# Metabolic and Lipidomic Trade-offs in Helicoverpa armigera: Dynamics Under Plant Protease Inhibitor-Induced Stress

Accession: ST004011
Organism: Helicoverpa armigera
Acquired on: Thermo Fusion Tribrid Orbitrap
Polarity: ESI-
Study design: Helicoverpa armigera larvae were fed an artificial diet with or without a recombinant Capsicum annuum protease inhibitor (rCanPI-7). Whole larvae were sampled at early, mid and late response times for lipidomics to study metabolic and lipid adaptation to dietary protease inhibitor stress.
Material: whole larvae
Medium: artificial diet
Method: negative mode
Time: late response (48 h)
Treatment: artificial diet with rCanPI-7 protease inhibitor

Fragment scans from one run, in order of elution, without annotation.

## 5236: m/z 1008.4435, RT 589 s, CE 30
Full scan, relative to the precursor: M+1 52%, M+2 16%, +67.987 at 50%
[112.985, 58]
[177.870, 8]
[277.217, 100]
[279.233, 77]
[692.614, 8]
[719.431, 7]
[736.492, 74]
[756.709, 9]
[985.398, 7]
[988.789, 8]

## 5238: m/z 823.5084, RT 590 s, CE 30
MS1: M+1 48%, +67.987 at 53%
[122.070, 6]
[127.051, 8]
[249.083, 6]
[250.196, 6]
[277.218, 11]
[281.249, 7]
[293.794, 6]
[396.163, 7]
[518.756, 6]
[687.532, 100]

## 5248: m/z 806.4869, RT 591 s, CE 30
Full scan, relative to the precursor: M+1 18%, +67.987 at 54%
[277.217, 81]
[278.221, 100]
[279.220, 12]
[279.233, 52]
[280.236, 75]
[281.239, 24]
[406.284, 10]
[551.759, 11]
[609.261, 10]
[721.086, 9]

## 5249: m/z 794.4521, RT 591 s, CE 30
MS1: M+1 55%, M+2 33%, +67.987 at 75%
[89.992, 7]
[235.923, 7]
[277.217, 100]
[279.233, 94]
[443.259, 7]
[508.167, 7]
[549.775, 7]
[579.648, 8]
[653.670, 8]
[736.493, 17]

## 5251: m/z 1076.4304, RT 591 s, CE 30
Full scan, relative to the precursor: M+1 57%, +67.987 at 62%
[96.875, 30]
[112.986, 56]
[252.040, 29]
[277.218, 82]
[279.234, 60]
[341.740, 28]
[407.400, 27]
[576.711, 28]
[617.007, 30]
[736.496, 100]

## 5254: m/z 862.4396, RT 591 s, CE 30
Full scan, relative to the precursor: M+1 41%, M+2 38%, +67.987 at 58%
[156.957, 15]
[277.218, 100]
[279.233, 80]
[309.782, 15]
[420.457, 15]
[450.139, 16]
[594.930, 18]
[709.854, 17]
[736.495, 20]
[794.450, 21]

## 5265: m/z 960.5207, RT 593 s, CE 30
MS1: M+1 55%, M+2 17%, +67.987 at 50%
[112.986, 100]
[180.973, 4]
[279.233, 4]

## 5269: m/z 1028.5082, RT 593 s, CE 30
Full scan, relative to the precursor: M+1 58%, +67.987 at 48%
[112.986, 100]
[164.816, 4]
[180.973, 4]
[228.790, 4]
[316.312, 4]
[328.933, 4]
[391.083, 5]
[464.389, 4]
[486.657, 4]
[616.980, 4]

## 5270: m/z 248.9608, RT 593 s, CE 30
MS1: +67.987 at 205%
[112.986, 100]
[133.998, 8]
[156.085, 8]
[205.159, 10]
[217.864, 7]

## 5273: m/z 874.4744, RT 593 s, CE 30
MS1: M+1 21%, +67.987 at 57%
[148.814, 33]
[148.819, 40]
[148.825, 46]
[148.831, 100]
[148.838, 40]
[148.843, 45]
[148.849, 47]
[277.219, 70]
[278.222, 55]
[279.235, 52]

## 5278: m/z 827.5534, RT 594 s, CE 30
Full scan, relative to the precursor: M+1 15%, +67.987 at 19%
[277.218, 62]
[278.221, 86]
[279.221, 20]
[279.233, 54]
[280.237, 100]
[281.240, 54]
[282.242, 13]
[367.817, 6]
[743.038, 7]
[767.534, 17]

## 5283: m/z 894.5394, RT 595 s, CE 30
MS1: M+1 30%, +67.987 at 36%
[112.986, 100]
[113.989, 10]
[126.897, 8]
[327.182, 8]
[329.793, 7]
[349.697, 8]
[395.021, 8]
[464.298, 8]
[735.596, 8]
[845.713, 9]

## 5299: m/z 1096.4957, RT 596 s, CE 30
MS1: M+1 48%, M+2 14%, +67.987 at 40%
[87.981, 7]
[112.985, 100]
[123.980, 7]
[180.973, 18]
[194.049, 8]
[220.176, 8]
[252.181, 7]
[409.229, 11]
[530.018, 7]
[1012.099, 9]

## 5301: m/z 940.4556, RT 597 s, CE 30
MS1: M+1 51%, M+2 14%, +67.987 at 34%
[112.985, 15]
[277.217, 100]
[279.233, 76]
[316.109, 7]
[397.687, 10]
[406.353, 9]
[406.389, 10]
[615.620, 9]
[736.492, 32]
[907.416, 7]

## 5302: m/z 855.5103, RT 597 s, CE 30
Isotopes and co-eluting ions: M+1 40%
[99.949, 5]
[112.985, 100]
[195.006, 4]
[406.666, 5]
[419.849, 5]
[431.116, 6]
[659.515, 23]
[707.059, 5]
[747.566, 5]
[791.405, 4]

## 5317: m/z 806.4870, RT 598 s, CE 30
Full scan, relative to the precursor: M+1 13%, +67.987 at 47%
[138.908, 15]
[277.217, 100]
[278.221, 98]
[279.235, 37]
[280.236, 83]
[355.198, 16]
[692.371, 20]

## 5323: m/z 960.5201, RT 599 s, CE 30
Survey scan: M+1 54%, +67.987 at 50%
[112.985, 100]

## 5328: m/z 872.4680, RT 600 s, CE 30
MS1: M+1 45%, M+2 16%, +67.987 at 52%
[112.985, 4]
[140.012, 4]
[257.254, 4]
[277.217, 100]
[279.233, 71]
[322.049, 4]
[476.280, 6]
[652.770, 4]
[736.493, 21]
[790.254, 4]

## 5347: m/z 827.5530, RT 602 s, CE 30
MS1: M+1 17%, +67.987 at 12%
[168.043, 8]
[277.218, 74]
[278.221, 89]
[279.236, 66]
[280.237, 100]
[281.239, 53]
[282.243, 17]
[405.923, 10]
[466.894, 9]
[505.311, 10]

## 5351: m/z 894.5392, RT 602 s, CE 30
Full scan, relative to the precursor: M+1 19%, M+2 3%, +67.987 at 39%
[82.088, 8]
[87.032, 8]
[112.986, 100]
[116.131, 9]
[138.893, 7]
[141.000, 10]
[149.073, 8]
[400.149, 8]
[729.511, 9]
[848.684, 10]

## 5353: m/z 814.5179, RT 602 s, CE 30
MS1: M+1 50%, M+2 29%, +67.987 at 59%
[148.816, 9]
[148.824, 13]
[148.833, 23]
[148.842, 13]
[148.849, 8]
[148.859, 6]
[148.891, 6]
[277.217, 92]
[279.233, 100]
[764.526, 7]

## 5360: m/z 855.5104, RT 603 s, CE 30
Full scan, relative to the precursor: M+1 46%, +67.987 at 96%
[112.986, 100]
[119.990, 4]
[288.321, 4]
[539.408, 4]
[659.514, 18]
[673.083, 4]

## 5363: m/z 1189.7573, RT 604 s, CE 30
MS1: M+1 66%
[221.155, 100]
[257.155, 11]
[403.318, 9]
[406.968, 10]
[579.395, 9]
[691.575, 9]
[828.563, 10]
[913.584, 34]
[967.595, 34]
[1146.504, 10]

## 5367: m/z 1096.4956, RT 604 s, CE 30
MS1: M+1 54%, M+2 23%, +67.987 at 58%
[111.021, 10]
[112.985, 100]
[133.827, 10]
[180.972, 26]
[199.239, 10]
[248.961, 16]
[305.886, 12]
[407.165, 11]
[430.158, 13]
[725.831, 10]

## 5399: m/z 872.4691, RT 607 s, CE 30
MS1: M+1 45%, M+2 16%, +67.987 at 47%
[112.985, 10]
[233.136, 8]
[277.217, 100]
[279.233, 72]
[293.351, 9]
[448.112, 8]
[469.028, 7]
[625.336, 8]
[736.492, 16]
[795.217, 8]

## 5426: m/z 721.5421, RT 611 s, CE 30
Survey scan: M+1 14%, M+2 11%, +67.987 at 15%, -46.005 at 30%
[78.959, 3]
[168.043, 19]
[171.085, 3]
[194.020, 4]
[368.884, 3]
[496.526, 3]
[660.520, 11]
[661.520, 100]
[671.511, 4]
[714.340, 4]

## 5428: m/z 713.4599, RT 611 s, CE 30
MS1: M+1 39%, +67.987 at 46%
[112.986, 35]
[253.217, 83]
[254.221, 44]
[279.233, 100]
[280.236, 75]
[281.249, 35]
[295.228, 42]
[313.238, 5]
[577.484, 14]
[599.466, 29]

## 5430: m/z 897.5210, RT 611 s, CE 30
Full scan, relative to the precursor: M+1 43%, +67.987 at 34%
[88.000, 7]
[112.986, 100]
[118.090, 7]
[152.996, 9]
[174.094, 6]
[377.059, 7]
[409.167, 9]
[559.424, 8]
[701.525, 24]

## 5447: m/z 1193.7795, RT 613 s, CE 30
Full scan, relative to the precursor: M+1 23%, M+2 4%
[111.045, 47]
[175.170, 43]
[221.155, 100]
[222.160, 83]
[357.923, 44]
[407.388, 44]
[407.427, 70]
[498.307, 41]
[608.401, 48]
[642.893, 42]

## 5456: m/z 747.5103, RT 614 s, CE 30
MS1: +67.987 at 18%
[152.996, 10]
[168.043, 12]
[255.233, 45]
[256.237, 35]
[279.233, 89]
[280.236, 100]
[281.239, 28]
[485.284, 11]
[687.534, 14]
[747.510, 17]

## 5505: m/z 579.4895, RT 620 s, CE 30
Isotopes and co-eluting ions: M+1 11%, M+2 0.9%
[278.221, 15]
[281.249, 100]
[282.252, 88]
[283.255, 40]
[295.228, 35]
[296.231, 63]
[297.235, 21]
[297.243, 18]
[314.241, 12]
[579.498, 11]

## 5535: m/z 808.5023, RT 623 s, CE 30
[279.233, 100]
[280.236, 99]
[281.239, 38]
[283.264, 4]
[477.283, 4]
[740.516, 10]

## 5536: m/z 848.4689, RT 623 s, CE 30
[255.233, 34]
[269.250, 6]
[277.217, 100]
[279.234, 9]
[406.018, 4]
[434.274, 4]
[438.723, 4]
[452.280, 5]
[637.210, 4]
[712.493, 24]

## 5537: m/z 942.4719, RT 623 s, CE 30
[112.985, 9]
[279.233, 100]
[291.159, 5]
[320.072, 5]
[322.762, 5]
[407.308, 4]
[426.002, 6]
[476.278, 6]
[738.508, 23]
[777.988, 4]

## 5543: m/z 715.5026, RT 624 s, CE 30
[140.011, 6]
[255.234, 24]
[256.236, 36]
[257.240, 22]
[258.242, 5]
[277.217, 56]
[278.221, 100]
[279.223, 57]
[280.225, 16]
[453.282, 5]

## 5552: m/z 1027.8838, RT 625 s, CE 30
[170.916, 82]
[247.903, 100]
[255.841, 81]
[543.546, 90]
[549.693, 85]
[622.966, 96]

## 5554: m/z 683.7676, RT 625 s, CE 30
[110.991, 86]
[140.011, 100]
[170.790, 93]
[350.813, 98]
[406.189, 99]
[463.291, 97]

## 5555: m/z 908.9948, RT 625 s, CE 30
[107.129, 74]
[387.313, 83]
[406.673, 79]
[406.707, 98]
[410.228, 89]
[531.263, 93]
[754.768, 86]
[797.934, 96]
[905.217, 100]

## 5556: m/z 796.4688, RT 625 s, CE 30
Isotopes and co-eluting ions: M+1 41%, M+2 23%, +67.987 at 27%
[131.880, 5]
[174.839, 5]
[277.217, 28]
[279.233, 100]
[297.080, 5]
[407.950, 6]
[407.978, 6]
[738.508, 7]
[751.982, 5]
[796.467, 6]

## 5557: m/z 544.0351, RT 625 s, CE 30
[95.793, 34]
[98.901, 32]
[107.193, 36]
[109.223, 32]
[117.223, 29]
[168.094, 32]
[173.488, 100]
[274.633, 32]
[410.747, 41]

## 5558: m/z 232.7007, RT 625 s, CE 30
[77.763, 24]
[79.173, 22]
[87.812, 25]
[93.664, 22]
[107.644, 26]
[140.912, 22]
[142.140, 20]
[173.488, 100]

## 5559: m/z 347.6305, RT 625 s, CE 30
[103.854, 12]
[114.591, 14]
[127.658, 13]
[132.034, 14]
[139.556, 12]
[173.482, 32]
[173.491, 100]
[190.048, 14]
[271.569, 13]

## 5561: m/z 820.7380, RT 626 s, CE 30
[148.810, 35]
[148.818, 41]
[148.827, 65]
[148.836, 100]
[148.845, 55]
[148.854, 33]
[148.862, 32]
[229.123, 27]
[279.233, 68]
[280.237, 97]

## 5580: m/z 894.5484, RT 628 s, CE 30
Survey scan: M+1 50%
[112.985, 100]
[279.233, 7]

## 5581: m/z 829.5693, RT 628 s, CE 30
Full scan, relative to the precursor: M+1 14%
[279.233, 78]
[280.237, 100]
[281.239, 54]
[282.242, 14]
[506.316, 4]
[769.549, 10]

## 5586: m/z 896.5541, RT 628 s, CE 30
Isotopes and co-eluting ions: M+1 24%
[112.985, 100]
[113.989, 6]
[114.990, 4]
[199.247, 3]
[279.234, 9]
[381.852, 3]
[406.766, 3]
[600.459, 3]
[613.039, 3]
[635.206, 3]

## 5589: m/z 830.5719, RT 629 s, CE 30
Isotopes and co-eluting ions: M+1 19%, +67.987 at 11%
[279.233, 60]
[280.236, 100]
[281.239, 66]
[282.242, 30]
[283.245, 4]
[507.318, 3]
[770.552, 10]

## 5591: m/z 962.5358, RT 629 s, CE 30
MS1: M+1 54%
[105.024, 4]
[112.985, 100]
[152.972, 4]
[227.158, 4]
[279.233, 6]
[301.938, 5]
[448.005, 5]
[467.205, 4]
[758.042, 4]

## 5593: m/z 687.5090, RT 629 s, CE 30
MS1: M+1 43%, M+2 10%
[78.959, 16]
[140.012, 100]
[148.822, 13]
[148.832, 23]
[148.842, 15]
[148.851, 16]
[148.859, 11]
[279.233, 13]
[280.236, 12]
[687.509, 72]

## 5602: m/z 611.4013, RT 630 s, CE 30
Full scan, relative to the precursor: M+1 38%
[79.957, 2]
[117.965, 1]
[241.155, 1]
[395.360, 1]
[395.389, 27]
[416.314, 1]
[598.419, 1]
[605.552, 1]
[606.042, 1]
[611.399, 100]

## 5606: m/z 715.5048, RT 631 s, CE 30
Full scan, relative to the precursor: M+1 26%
[127.051, 8]
[140.012, 7]
[255.233, 36]
[256.236, 42]
[257.240, 30]
[277.217, 56]
[278.221, 100]
[279.223, 60]
[280.226, 23]
[309.280, 9]

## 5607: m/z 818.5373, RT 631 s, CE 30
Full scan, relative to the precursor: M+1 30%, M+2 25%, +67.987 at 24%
[279.233, 100]
[280.236, 15]
[281.240, 6]
[504.311, 4]
[766.540, 5]

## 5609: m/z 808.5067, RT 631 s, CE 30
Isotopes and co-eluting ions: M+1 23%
[148.818, 12]
[148.829, 20]
[148.839, 17]
[148.849, 12]
[277.217, 15]
[278.221, 12]
[279.233, 100]
[280.236, 86]
[281.239, 47]
[740.513, 12]

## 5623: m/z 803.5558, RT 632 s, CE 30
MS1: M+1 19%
[254.221, 17]
[255.233, 47]
[256.236, 32]
[277.218, 90]
[278.221, 100]
[279.224, 52]
[280.238, 18]
[281.239, 17]
[741.737, 16]
[743.535, 27]

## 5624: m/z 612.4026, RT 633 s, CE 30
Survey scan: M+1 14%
[94.007, 4]
[152.887, 3]
[206.989, 4]
[304.838, 4]
[362.749, 4]
[369.703, 4]
[395.390, 7]
[396.393, 17]
[400.316, 4]
[612.403, 100]

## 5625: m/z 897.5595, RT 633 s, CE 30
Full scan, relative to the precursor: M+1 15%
[112.986, 100]
[148.815, 29]
[148.824, 42]
[148.834, 70]
[148.843, 32]
[148.852, 30]
[148.861, 19]
[148.870, 18]
[279.235, 19]
[481.540, 17]

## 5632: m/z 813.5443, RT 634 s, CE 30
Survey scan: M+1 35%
[88.066, 4]
[112.985, 100]
[129.970, 4]
[199.197, 4]
[221.138, 4]
[279.233, 6]
[473.514, 4]
[586.529, 5]
[619.301, 4]
[685.534, 23]

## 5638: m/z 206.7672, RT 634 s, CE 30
[98.323, 16]
[107.645, 18]
[118.473, 17]
[120.983, 16]
[156.981, 20]
[169.983, 23]
[173.486, 100]
[173.495, 28]

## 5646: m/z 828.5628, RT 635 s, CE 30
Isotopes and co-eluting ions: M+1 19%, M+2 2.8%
[279.233, 100]
[280.236, 99]
[281.239, 36]
[505.313, 3]
[506.316, 3]
[768.547, 11]

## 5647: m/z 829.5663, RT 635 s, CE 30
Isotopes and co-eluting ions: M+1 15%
[279.233, 74]
[280.236, 100]
[281.239, 52]
[282.241, 13]
[769.549, 11]

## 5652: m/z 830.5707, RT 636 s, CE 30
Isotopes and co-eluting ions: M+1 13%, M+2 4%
[278.221, 4]
[279.233, 59]
[280.237, 100]
[281.239, 62]
[282.241, 26]
[283.245, 6]
[770.553, 8]

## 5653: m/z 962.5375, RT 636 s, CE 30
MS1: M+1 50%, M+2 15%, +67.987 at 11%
[112.985, 100]
[180.974, 5]
[279.233, 4]
[801.135, 4]

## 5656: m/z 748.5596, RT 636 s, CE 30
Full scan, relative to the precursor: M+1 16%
[168.043, 19]
[255.235, 5]
[277.217, 53]
[281.250, 5]
[299.134, 5]
[308.683, 5]
[676.819, 5]
[686.535, 10]
[687.537, 11]
[688.539, 100]

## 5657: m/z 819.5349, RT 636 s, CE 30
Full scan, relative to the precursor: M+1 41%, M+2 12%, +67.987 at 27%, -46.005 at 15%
[115.149, 7]
[148.815, 13]
[148.824, 17]
[148.834, 26]
[148.844, 16]
[148.853, 12]
[279.233, 100]
[280.236, 73]
[444.276, 8]
[767.547, 13]

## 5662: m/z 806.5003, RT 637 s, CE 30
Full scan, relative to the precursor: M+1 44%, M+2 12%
[277.218, 19]
[279.233, 100]
[281.249, 7]
[476.279, 3]
[738.508, 7]

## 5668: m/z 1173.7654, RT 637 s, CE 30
[100.027, 14]
[203.019, 15]
[208.234, 14]
[257.156, 21]
[481.250, 17]
[501.522, 16]
[512.766, 19]
[916.762, 16]
[1173.763, 100]

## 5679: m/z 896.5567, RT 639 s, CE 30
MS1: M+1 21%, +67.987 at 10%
[112.985, 100]
[113.989, 8]
[114.990, 5]
[279.233, 5]
[280.237, 4]
[559.194, 3]

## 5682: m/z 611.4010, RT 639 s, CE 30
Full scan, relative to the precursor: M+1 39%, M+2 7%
[79.957, 2]
[87.960, 2]
[152.858, 2]
[174.992, 2]
[203.782, 2]
[289.738, 2]
[395.269, 2]
[395.390, 25]
[458.809, 2]
[611.399, 100]

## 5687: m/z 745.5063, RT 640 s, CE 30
[168.043, 21]
[685.529, 100]

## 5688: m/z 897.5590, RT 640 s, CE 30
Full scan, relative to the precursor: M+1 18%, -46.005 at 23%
[112.986, 100]
[113.989, 14]
[114.989, 16]
[146.996, 16]
[198.059, 13]
[200.940, 13]
[238.964, 13]
[351.701, 14]
[406.468, 16]
[450.166, 14]

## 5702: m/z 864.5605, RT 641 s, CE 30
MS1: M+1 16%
[184.839, 18]
[241.011, 21]
[279.233, 26]
[280.235, 28]
[283.265, 31]
[284.268, 45]
[406.692, 18]
[406.772, 18]
[686.955, 19]
[864.564, 100]

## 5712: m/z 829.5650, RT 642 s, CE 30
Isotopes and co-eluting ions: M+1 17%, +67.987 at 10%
[168.043, 3]
[277.217, 4]
[278.221, 5]
[279.233, 77]
[280.236, 100]
[281.239, 54]
[282.241, 13]
[769.550, 10]

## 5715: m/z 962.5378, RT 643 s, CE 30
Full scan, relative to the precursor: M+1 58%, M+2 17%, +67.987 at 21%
[112.986, 100]
[279.233, 4]

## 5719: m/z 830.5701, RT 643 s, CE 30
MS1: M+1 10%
[278.221, 6]
[279.233, 68]
[280.237, 100]
[281.239, 68]
[282.242, 29]
[368.363, 5]
[406.441, 6]
[469.343, 5]
[664.433, 6]
[770.550, 8]

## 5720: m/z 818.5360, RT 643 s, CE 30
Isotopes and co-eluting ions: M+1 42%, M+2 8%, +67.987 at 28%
[279.233, 100]
[280.236, 14]
[281.238, 4]
[766.542, 3]

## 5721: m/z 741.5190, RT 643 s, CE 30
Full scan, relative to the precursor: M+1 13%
[148.823, 12]
[148.832, 24]
[148.841, 13]
[148.850, 11]
[277.217, 13]
[278.221, 14]
[279.234, 57]
[280.237, 100]
[281.239, 56]
[282.242, 17]

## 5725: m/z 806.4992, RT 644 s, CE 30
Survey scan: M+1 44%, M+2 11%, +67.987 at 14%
[277.217, 14]
[279.233, 100]
[281.249, 8]
[476.280, 3]
[738.507, 5]

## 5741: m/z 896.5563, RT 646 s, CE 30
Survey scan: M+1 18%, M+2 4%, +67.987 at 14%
[82.919, 3]
[112.986, 100]
[113.989, 12]
[140.955, 4]
[279.233, 5]
[663.592, 4]
[802.240, 5]

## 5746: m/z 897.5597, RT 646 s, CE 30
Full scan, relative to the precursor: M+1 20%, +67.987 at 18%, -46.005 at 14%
[108.124, 18]
[112.985, 100]
[164.113, 19]
[167.932, 22]
[187.839, 19]
[305.796, 19]
[406.359, 22]
[529.433, 19]
[529.617, 19]

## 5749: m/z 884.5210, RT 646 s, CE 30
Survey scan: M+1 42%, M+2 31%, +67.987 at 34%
[102.957, 100]
[239.839, 10]
[279.232, 17]
[441.850, 12]
[482.882, 12]
[688.389, 12]
[774.120, 12]

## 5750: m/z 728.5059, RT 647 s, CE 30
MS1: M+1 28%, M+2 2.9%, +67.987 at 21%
[140.012, 18]
[269.249, 3]
[277.218, 9]
[278.221, 8]
[280.237, 5]
[660.452, 4]
[660.517, 100]

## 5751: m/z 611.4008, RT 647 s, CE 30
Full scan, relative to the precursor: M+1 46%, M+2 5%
[79.957, 3]
[94.986, 3]
[221.808, 3]
[395.389, 30]
[405.873, 3]
[580.898, 3]
[611.399, 100]

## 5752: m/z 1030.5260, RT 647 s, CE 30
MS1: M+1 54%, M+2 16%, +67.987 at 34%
[112.986, 100]
[180.973, 10]
[285.347, 5]
[613.329, 5]
[733.353, 5]
[775.179, 6]

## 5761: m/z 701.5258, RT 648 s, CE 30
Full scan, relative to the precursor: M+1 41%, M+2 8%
[78.959, 22]
[140.012, 100]
[279.233, 6]
[280.236, 5]
[701.524, 92]

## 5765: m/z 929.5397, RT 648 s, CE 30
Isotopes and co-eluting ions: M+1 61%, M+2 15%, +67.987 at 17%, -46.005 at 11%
[223.002, 10]
[241.012, 21]
[279.233, 22]
[283.265, 33]
[407.182, 7]
[419.256, 16]
[446.171, 7]
[581.311, 15]
[861.550, 100]
[889.933, 6]

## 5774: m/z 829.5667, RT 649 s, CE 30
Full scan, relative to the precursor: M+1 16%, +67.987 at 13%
[168.043, 4]
[277.217, 5]
[278.221, 6]
[279.233, 78]
[280.236, 100]
[281.239, 53]
[282.241, 17]
[769.549, 10]

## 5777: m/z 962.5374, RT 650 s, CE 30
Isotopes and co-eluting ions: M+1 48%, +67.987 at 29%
[112.985, 100]
[279.233, 6]

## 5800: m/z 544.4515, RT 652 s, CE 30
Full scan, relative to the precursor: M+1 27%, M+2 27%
[79.058, 81]
[127.016, 96]
[137.878, 88]
[143.983, 83]
[273.243, 83]
[344.405, 100]
[355.330, 89]
[387.707, 84]

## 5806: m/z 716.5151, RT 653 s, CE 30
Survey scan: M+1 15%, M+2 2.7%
[140.012, 5]
[255.233, 33]
[256.236, 34]
[257.239, 13]
[279.233, 85]
[280.236, 100]
[281.239, 47]
[453.282, 3]
[454.285, 4]
[716.515, 5]

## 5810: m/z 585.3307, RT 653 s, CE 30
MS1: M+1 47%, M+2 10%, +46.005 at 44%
[159.085, 100]

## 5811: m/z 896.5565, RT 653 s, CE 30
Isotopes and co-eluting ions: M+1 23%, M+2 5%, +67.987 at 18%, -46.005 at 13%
[112.985, 100]
[114.990, 11]
[120.149, 9]
[225.038, 10]
[278.876, 9]
[407.015, 13]
[412.190, 11]
[619.116, 12]
[705.556, 10]
[755.850, 10]

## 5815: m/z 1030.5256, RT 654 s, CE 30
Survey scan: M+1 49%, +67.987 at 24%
[112.986, 100]
[199.116, 36]
[258.863, 36]
[345.790, 40]
[384.781, 40]
[853.281, 46]

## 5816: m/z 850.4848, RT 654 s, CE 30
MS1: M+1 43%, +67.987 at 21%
[255.233, 32]
[279.233, 100]
[452.279, 6]
[714.508, 24]

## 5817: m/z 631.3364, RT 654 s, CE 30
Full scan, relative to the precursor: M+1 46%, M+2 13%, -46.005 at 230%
[159.085, 100]

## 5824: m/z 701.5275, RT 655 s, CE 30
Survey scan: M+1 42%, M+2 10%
[77.946, 3]
[78.959, 18]
[140.012, 100]
[280.236, 3]
[701.525, 87]

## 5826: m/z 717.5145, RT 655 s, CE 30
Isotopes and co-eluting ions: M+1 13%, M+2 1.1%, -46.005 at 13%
[255.233, 26]
[256.236, 35]
[257.239, 19]
[258.242, 6]
[279.233, 63]
[280.236, 100]
[281.239, 66]
[282.242, 24]
[454.284, 4]
[717.515, 4]

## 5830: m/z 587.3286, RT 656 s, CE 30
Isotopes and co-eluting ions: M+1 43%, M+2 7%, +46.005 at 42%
[159.085, 100]
[160.088, 13]
[161.081, 18]

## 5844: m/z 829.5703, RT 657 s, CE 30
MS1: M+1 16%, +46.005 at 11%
[159.016, 3]
[279.233, 75]
[280.236, 100]
[281.239, 48]
[282.242, 12]
[409.979, 5]
[506.315, 4]
[507.319, 5]
[769.549, 8]
[782.513, 3]

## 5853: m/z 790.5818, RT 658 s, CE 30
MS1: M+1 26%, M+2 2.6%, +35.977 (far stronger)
[78.959, 10]
[122.985, 3]
[168.043, 48]
[169.047, 4]
[277.217, 4]
[729.556, 5]
[730.559, 100]

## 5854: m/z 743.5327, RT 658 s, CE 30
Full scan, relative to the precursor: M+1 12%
[140.012, 5]
[279.233, 64]
[280.236, 100]
[281.239, 45]
[281.250, 16]
[282.254, 45]
[283.255, 33]
[284.258, 11]
[480.300, 3]
[743.533, 6]

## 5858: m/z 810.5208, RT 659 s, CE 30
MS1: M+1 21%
[279.233, 100]
[280.236, 82]
[281.238, 17]
[281.249, 30]
[282.252, 43]
[283.255, 17]
[479.297, 3]
[480.301, 4]
[742.532, 22]

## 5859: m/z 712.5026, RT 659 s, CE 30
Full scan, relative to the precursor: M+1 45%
[255.233, 36]
[277.217, 100]
[279.233, 5]
[452.279, 4]

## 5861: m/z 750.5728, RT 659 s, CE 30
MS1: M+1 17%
[168.043, 13]
[169.046, 5]
[170.047, 5]
[227.202, 12]
[255.233, 6]
[279.233, 5]
[688.548, 12]
[689.552, 14]
[690.555, 100]

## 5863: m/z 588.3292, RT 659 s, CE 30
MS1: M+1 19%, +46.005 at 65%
[159.085, 100]
[160.089, 26]
[161.082, 29]
[161.089, 4]
[162.085, 4]

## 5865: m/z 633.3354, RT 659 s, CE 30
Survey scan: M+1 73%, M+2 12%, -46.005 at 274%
[159.085, 100]
[160.088, 12]
[161.082, 18]

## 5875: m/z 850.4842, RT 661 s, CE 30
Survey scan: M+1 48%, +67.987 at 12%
[255.233, 31]
[279.233, 100]
[281.249, 4]
[406.772, 3]
[406.858, 4]
[452.279, 5]
[714.509, 30]
[832.078, 4]

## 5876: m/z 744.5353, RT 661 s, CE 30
[279.233, 66]
[280.236, 100]
[281.241, 51]
[281.250, 20]
[282.240, 19]
[282.256, 46]
[283.256, 44]
[284.258, 24]
[297.243, 9]
[536.506, 22]

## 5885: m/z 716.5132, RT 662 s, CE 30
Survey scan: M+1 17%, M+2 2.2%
[140.012, 4]
[255.233, 32]
[256.237, 32]
[257.239, 13]
[279.233, 83]
[280.236, 100]
[281.239, 48]
[453.282, 4]
[454.284, 3]
[716.515, 4]

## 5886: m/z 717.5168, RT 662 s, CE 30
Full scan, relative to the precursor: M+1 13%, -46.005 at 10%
[140.011, 4]
[255.233, 26]
[256.236, 31]
[257.240, 20]
[258.242, 5]
[279.233, 63]
[280.236, 100]
[281.239, 61]
[282.242, 20]
[717.519, 4]

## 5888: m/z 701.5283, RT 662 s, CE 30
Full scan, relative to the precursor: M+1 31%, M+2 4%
[78.959, 24]
[140.012, 100]
[701.524, 91]

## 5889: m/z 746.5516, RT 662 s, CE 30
[78.959, 4]
[168.043, 23]
[279.233, 4]
[280.237, 4]
[685.531, 5]
[686.533, 100]

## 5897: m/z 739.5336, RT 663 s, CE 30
[140.011, 3]
[148.836, 4]
[277.217, 13]
[278.221, 9]
[279.233, 100]
[280.236, 77]
[281.249, 6]
[282.252, 4]
[687.545, 11]
[689.554, 5]

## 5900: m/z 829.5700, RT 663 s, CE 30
[168.043, 4]
[279.233, 100]
[280.236, 85]
[281.250, 78]
[282.253, 49]
[505.310, 4]
[506.322, 4]
[769.555, 14]

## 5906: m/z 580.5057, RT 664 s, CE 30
[233.191, 40]
[282.280, 73]
[283.264, 80]
[284.268, 87]
[295.228, 76]
[296.231, 58]
[297.243, 20]
[308.296, 25]
[504.479, 100]
[534.488, 67]

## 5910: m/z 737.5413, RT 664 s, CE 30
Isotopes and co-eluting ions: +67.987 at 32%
[168.043, 17]
[224.992, 4]
[403.995, 4]
[409.970, 5]
[465.330, 5]
[525.341, 4]
[558.813, 4]
[636.898, 5]
[687.545, 100]
[708.207, 5]

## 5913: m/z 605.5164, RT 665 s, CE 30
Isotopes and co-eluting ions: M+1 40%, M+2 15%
[148.813, 15]
[148.821, 13]
[148.832, 30]
[148.842, 20]
[148.850, 14]
[277.217, 19]
[280.237, 10]
[295.228, 74]
[309.280, 100]
[313.238, 10]

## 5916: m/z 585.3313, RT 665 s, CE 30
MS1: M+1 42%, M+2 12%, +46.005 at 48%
[159.085, 100]

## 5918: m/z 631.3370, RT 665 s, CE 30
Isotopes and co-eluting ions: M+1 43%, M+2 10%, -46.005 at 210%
[159.085, 100]
